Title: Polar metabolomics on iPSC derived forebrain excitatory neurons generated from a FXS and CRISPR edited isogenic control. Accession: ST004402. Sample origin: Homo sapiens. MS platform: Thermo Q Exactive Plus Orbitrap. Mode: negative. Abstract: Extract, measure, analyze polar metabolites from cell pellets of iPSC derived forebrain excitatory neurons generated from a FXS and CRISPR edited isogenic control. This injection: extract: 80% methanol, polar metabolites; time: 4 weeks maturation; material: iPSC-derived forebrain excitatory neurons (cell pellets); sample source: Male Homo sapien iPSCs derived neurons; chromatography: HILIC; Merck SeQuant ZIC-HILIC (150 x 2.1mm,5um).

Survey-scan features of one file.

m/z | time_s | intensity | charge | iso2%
131.035 | 6 | 2.3e6 | - | -
134.046 | 12 | 4.7e5 | - | -
106.040 | 20 | 1.3e7 | - | -
106.040 | 27 | 1.2e7 | - | -
134.046 | 33 | 4.8e5 | - | -
106.040 | 34 | 1.3e7 | - | -
106.040 | 46 | 1.5e7 | - | -
121.051 | 46 | 1.4e6 | - | -
166.053 | 46 | 1.3e6 | - | -
134.035 | 46 | 1.3e6 | - | -
117.020 | 46 | 2.8e5 | - | -
134.046 | 52 | 4.2e5 | - | -
106.040 | 60 | 1.6e7 | - | -
145.051 | 60 | 3.0e6 | - | -
91.029 | 60 | 1.8e6 | - | -
166.053 | 62 | 1.3e6 | - | -
91.029 | 71 | 2.0e6 | - | -
166.053 | 72 | 1.3e6 | - | -
94.979 | 75 | 7.6e5 | - | -
106.040 | 85 | 1.7e7 | - | -
107.035 | 85 | 7.6e6 | - | -
91.029 | 85 | 2.2e6 | - | -
131.035 | 85 | 2.0e6 | - | -
121.051 | 85 | 1.5e6 | - | -
134.035 | 95 | 1.4e6 | - | -
117.020 | 95 | 2.9e5 | - | -
166.053 | 97 | 1.2e6 | - | -
418.777 | 110 | 2.9e5 | 2 | -
885.551 | 111 | 1.7e6 | 1 | -
838.562 | 111 | 1.4e6 | 1 | 27
810.531 | 111 | 1.1e6 | 1 | -
788.546 | 111 | 7.7e5 | 1 | 17
836.546 | 111 | 7.5e5 | 1 | -
421.227 | 111 | 6.2e5 | 1 | -
883.536 | 111 | 5.7e5 | 1 | -
812.545 | 111 | 5.4e5 | 1 | 25
786.531 | 111 | 4.0e5 | 1 | -
760.515 | 111 | 3.7e5 | 1 | -
485.283 | 112 | 5.5e6 | 1 | 5
473.283 | 113 | 1.8e6 | 1 | 5
